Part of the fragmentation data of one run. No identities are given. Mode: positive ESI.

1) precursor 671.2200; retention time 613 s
549.8284 ... 31;
550.9681 ... 26;
556.5112 ... 42;
572.9428 ... 28;
586.0397 ... 81;
587.1671 ... 54;
612.6489 ... 26;
613.4060 ... 53;
653.2685 ... 100;
654.5009 ... 92

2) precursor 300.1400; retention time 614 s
143.1221 ... 11;
241.1978 ... 12;
242.1325 ... 15;
243.2974 ... 12;
258.2716 ... 36;
263.2512 ... 27;
264.2531 ... 9;
265.1354 ... 27;
282.2682 ... 100;
283.1269 ... 56

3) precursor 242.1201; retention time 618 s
114.1054 ... 8;
123.1222 ... 8;
164.1088 ... 8;
169.1256 ... 15;
181.0222 ... 8;
182.1291 ... 55;
183.1244 ... 23;
197.0494 ... 14;
224.1135 ... 100;
225.2101 ... 32

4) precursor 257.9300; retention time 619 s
126.0412 ... 10;
197.0255 ... 10;
198.0818 ... 9;
200.2038 ... 9;
211.0917 ... 10;
212.1285 ... 12;
223.1573 ... 8;
239.1687 ... 18;
240.1388 ... 41;
241.1186 ... 100

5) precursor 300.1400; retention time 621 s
121.0310 ... 21;
196.9215 ... 18;
212.1572 ... 14;
240.1350 ... 23;
241.0226 ... 28;
258.1817 ... 10;
259.2001 ... 11;
280.0043 ... 16;
282.1709 ... 38;
283.2208 ... 100

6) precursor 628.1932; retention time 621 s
102.0910 ... 100;
133.0855 ... 75;
184.1699 ... 59;
244.1540 ... 86;
318.8510 ... 51;
328.8314 ... 84;
385.2697 ... 49;
386.2786 ... 38;
451.9932 ... 36;
610.4009 ... 45

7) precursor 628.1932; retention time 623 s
223.0760 ... 14;
371.0762 ... 25;
415.2156 ... 45;
445.2798 ... 15;
467.3807 ... 22;
491.7256 ... 17;
543.0174 ... 27;
543.9698 ... 22;
610.4462 ... 56;
611.4472 ... 100

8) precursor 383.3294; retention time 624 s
156.9914 ... 11;
163.1082 ... 8;
253.1714 ... 15;
267.2134 ... 8;
295.0317 ... 11;
323.0010 ... 53;
325.0866 ... 11;
347.1394 ... 12;
365.2359 ... 100;
366.2240 ... 9

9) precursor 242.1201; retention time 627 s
138.0694 ... 18;
179.1755 ... 17;
182.1510 ... 39;
182.9621 ... 19;
196.1732 ... 18;
199.0910 ... 19;
200.0763 ... 39;
218.8608 ... 16;
224.1538 ... 100;
225.1445 ... 62

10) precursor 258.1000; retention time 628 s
71.9982 ... 4;
128.1242 ... 5;
137.0547 ... 6;
168.0187 ... 8;
198.0270 ... 19;
210.0916 ... 4;
211.0571 ... 9;
223.1322 ... 8;
240.2956 ... 43;
241.1424 ... 100

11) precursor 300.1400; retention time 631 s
114.0483 ... 9;
129.1136 ... 8;
195.9174 ... 7;
212.2255 ... 6;
216.0482 ... 7;
226.2632 ... 13;
239.9626 ... 8;
258.1596 ... 17;
282.2637 ... 100;
283.1600 ... 98

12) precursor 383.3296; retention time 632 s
163.0766 ... 5;
247.2793 ... 7;
253.1517 ... 5;
295.2075 ... 6;
323.1422 ... 26;
324.2405 ... 6;
325.1905 ... 7;
337.1374 ... 6;
365.2685 ... 49;
383.3301 ... 100

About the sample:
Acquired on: LTQ Velos ETD
Method: lipidomics LC-MS/MS positive mode
Run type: blank
Data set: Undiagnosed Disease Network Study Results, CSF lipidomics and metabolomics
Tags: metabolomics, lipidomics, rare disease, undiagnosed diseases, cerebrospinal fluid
